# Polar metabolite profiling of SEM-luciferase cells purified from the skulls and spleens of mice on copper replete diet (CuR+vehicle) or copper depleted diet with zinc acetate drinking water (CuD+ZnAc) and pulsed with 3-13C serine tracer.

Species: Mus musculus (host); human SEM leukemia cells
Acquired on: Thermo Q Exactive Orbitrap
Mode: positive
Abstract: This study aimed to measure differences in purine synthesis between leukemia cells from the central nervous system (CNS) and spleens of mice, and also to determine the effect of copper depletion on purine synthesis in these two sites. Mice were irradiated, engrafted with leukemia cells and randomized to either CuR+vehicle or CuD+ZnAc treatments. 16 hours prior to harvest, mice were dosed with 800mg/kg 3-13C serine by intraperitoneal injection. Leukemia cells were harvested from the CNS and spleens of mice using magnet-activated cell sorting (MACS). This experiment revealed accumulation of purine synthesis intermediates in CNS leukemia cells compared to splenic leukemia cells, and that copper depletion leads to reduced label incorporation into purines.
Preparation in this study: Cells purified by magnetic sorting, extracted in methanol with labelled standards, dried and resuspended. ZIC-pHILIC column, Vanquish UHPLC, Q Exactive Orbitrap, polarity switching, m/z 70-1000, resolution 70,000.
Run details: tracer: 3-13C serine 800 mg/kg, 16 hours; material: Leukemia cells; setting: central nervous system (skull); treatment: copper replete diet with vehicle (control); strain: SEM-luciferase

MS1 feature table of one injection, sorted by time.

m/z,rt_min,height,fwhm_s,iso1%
562.309,2.00,8.9e5,22,-
348.706,2.00,8.8e5,11,37
592.355,2.00,8.4e5,14,-
335.265,2.00,7.4e5,21,-
540.797,2.00,7.1e5,16,-
368.700,2.00,6.7e5,16,-
546.320,2.00,6.2e5,23,-
672.374,2.00,6.1e5,18,-
720.404,2.00,5.4e5,11,-
332.317,2.00,5.1e5,69,-
322.281,2.00,4.9e5,21,-
315.110,2.00,4.9e5,24,-
328.991,2.00,4.5e5,33,-
380.148,2.00,4.3e5,14,-
350.289,2.00,4.2e5,29,-
716.401,2.00,4.1e5,14,-
254.205,2.00,4.1e5,14,-
313.131,2.00,3.7e5,23,-
510.358,2.00,3.5e5,15,-
785.466,2.00,3.3e5,7,-
568.304,2.00,3.1e5,14,-
800.583,2.00,2.9e5,8,-
291.243,2.02,1.6e6,23,-
308.267,2.02,1.6e6,24,-
465.256,2.02,1.0e6,18,-
606.333,2.02,8.6e5,18,-
198.184,2.02,8.5e5,36,-
386.212,2.02,7.4e5,24,-
445.262,2.02,6.8e5,18,-
443.748,2.02,6.4e5,18,-
868.481,2.02,5.3e5,10,-
304.288,2.02,5.3e5,32,-
474.262,2.02,5.2e5,17,-
636.382,2.02,5.1e5,11,-
494.294,2.02,4.8e5,8,-
650.863,2.02,4.6e5,14,-
828.484,2.02,3.9e5,13,-
305.235,2.02,3.5e5,11,-
247.082,2.02,3.2e5,15,-
302.232,2.04,1.7e6,15,-
398.304,2.04,1.3e6,23,29
632.350,2.04,9.7e5,20,33
335.208,2.04,9.1e5,17,-
247.220,2.04,7.9e5,20,-
321.228,2.04,5.6e5,22,-
355.997,2.04,4.9e5,10,-
424.319,2.04,4.5e5,17,-
456.378,2.04,4.1e5,13,-
340.194,2.04,4.0e5,17,-
332.135,2.04,3.9e5,17,-
300.205,2.04,3.7e5,8,-
175.147,2.04,3.5e5,61,-
490.292,2.06,1.6e6,22,-
497.313,2.06,1.4e6,17,-
588.324,2.06,1.4e6,17,-
266.165,2.06,1.2e6,17,-
784.459,2.06,8.3e5,18,-
496.274,2.06,8.0e5,15,-
309.215,2.06,7.8e5,24,-
163.075,2.06,7.7e5,32,-
676.377,2.06,7.2e5,20,-
523.325,2.06,6.6e5,23,-
562.811,2.06,6.0e5,11,-
518.785,2.06,5.3e5,17,-
250.057,2.06,5.2e5,13,-
180.174,2.06,5.2e5,16,-
490.255,2.06,4.5e5,10,-
346.690,2.06,4.4e5,17,-
208.167,2.06,4.1e5,56,-
447.273,2.06,3.9e5,14,-
286.191,2.06,3.6e5,13,-
415.231,2.07,1.1e6,15,-
584.322,2.07,8.8e5,22,-
540.296,2.07,8.7e5,16,-
295.200,2.07,5.2e5,18,-
755.508,2.07,4.9e5,36,-
517.087,2.07,4.2e5,9,-
402.248,2.09,1.1e6,21,-
548.329,2.09,9.6e5,13,-
368.260,2.09,8.8e5,18,-
399.336,2.09,6.9e5,24,-
123.080,2.09,6.7e5,28,-
296.231,2.09,6.1e5,13,-
452.251,2.09,5.9e5,9,-
275.223,2.09,4.9e5,8,-
326.994,2.09,4.4e5,26,-
565.248,2.09,4.2e5,5,-
370.276,2.11,1.3e6,17,-
230.170,2.11,1.2e6,9,-
460.285,2.11,1.1e6,14,-
214.178,2.11,1.0e6,60,-
209.152,2.11,7.6e5,24,-
455.222,2.11,7.3e5,15,-
371.307,2.11,6.8e5,20,-
670.205,2.11,5.4e5,11,-
790.530,2.11,5.3e5,30,-
242.170,2.11,4.9e5,45,-
589.328,2.11,4.8e5,9,-
288.280,2.11,3.5e5,8,-
504.307,2.13,1.2e6,15,-
344.263,2.13,1.1e6,16,-
87.091,2.13,1.0e6,11,-
358.226,2.13,7.6e5,14,-
163.132,2.13,7.4e5,22,-
459.253,2.13,6.7e5,14,-
445.026,2.13,6.2e5,9,-
236.042,2.13,6.0e5,6,-
192.137,2.13,5.9e5,25,-
499.244,2.13,5.0e5,9,-
103.086,2.15,5.8e5,21,-
446.234,2.15,5.2e5,13,-
273.159,2.15,3.0e5,8,-
240.092,2.17,1.0e6,23,-
216.156,2.17,4.5e5,7,-
316.234,2.17,4.1e5,11,-
233.074,2.17,3.9e5,6,-
456.254,2.19,1.6e6,11,22
222.028,2.19,1.4e6,9,-
372.240,2.19,1.3e6,8,-
198.148,2.19,9.3e5,11,-
402.211,2.19,8.9e5,8,-
216.192,2.19,8.2e5,20,-
237.165,2.19,7.6e5,18,-
402.190,2.19,6.4e5,6,-
224.025,2.19,5.9e5,7,-
792.522,2.19,3.7e5,40,-
412.232,2.21,1.3e6,9,-
367.177,2.21,1.1e6,9,-
416.263,2.21,1.1e6,13,-
411.200,2.21,1.0e6,10,-
120.080,2.21,7.5e5,20,-
304.142,2.21,7.4e5,15,-
533.066,2.21,6.2e5,6,-
247.082,2.21,3.4e5,56,-
90.176,2.21,3.4e5,20,-
820.588,2.21,2.8e5,14,-
101.070,2.23,1.5e6,10,-
126.102,2.23,1.3e6,10,-
305.145,2.23,9.3e5,6,-
125.082,2.23,8.2e5,6,-
146.117,2.23,7.4e5,18,-
323.156,2.23,6.7e5,10,-
225.084,2.23,4.6e5,26,-
135.101,2.23,4.3e5,18,-
226.077,2.25,1.4e6,18,-
164.073,2.25,8.3e5,11,-
239.098,2.25,5.3e5,18,-
258.162,2.25,3.8e5,11,-
431.011,2.27,9.2e5,14,-
239.061,2.27,8.8e5,11,-
207.055,2.27,8.5e5,17,-
193.143,2.27,7.5e5,14,-
125.015,2.27,4.7e5,11,-
340.180,2.27,4.7e5,29,-
288.280,2.27,4.2e5,26,-
184.132,2.27,3.5e5,5,-
369.219,2.27,2.9e5,7,-
202.085,2.29,6.1e5,11,-
368.209,2.29,5.3e5,15,-
261.123,2.29,4.8e5,11,-
156.138,2.29,4.6e5,24,-
775.571,2.29,3.5e5,7,-
90.177,2.30,2.9e5,21,-
208.014,2.32,5.3e5,8,-
287.223,2.32,3.5e5,20,-
176.138,2.32,3.0e5,25,-
332.229,2.32,2.8e5,21,-
252.072,2.34,1.6e6,13,-
219.109,2.34,7.5e5,13,-
238.058,2.34,5.3e5,14,-
254.069,2.34,4.6e5,14,-
136.075,2.34,4.5e5,15,-
798.507,2.34,3.4e5,17,-
386.212,2.34,3.2e5,8,-
250.172,2.34,3.2e5,14,-
297.123,2.34,3.0e5,8,-
158.096,2.34,3.0e5,13,-
824.453,2.34,2.8e5,5,-
274.266,2.36,8.4e5,21,-
314.169,2.36,5.6e5,25,-
156.080,2.36,5.2e5,13,-
174.148,2.36,4.8e5,13,-
177.111,2.36,4.5e5,20,-
274.193,2.36,4.0e5,36,-
868.622,2.36,3.9e5,40,-
137.059,2.36,3.9e5,11,-
279.134,2.36,2.6e5,9,-
297.142,2.36,2.5e5,6,-
212.147,2.38,6.3e5,17,-
119.089,2.38,4.7e5,37,-
179.069,2.38,3.6e5,9,-
324.187,2.38,3.1e5,13,-
784.459,2.38,2.9e5,7,-
286.191,2.38,2.5e5,8,-
243.128,2.40,3.3e5,10,-
845.626,2.40,3.2e5,28,-
720.553,2.40,3.2e5,11,-
269.956,2.40,2.9e5,24,-
840.616,2.40,2.8e5,6,-
217.101,2.42,5.4e5,14,-
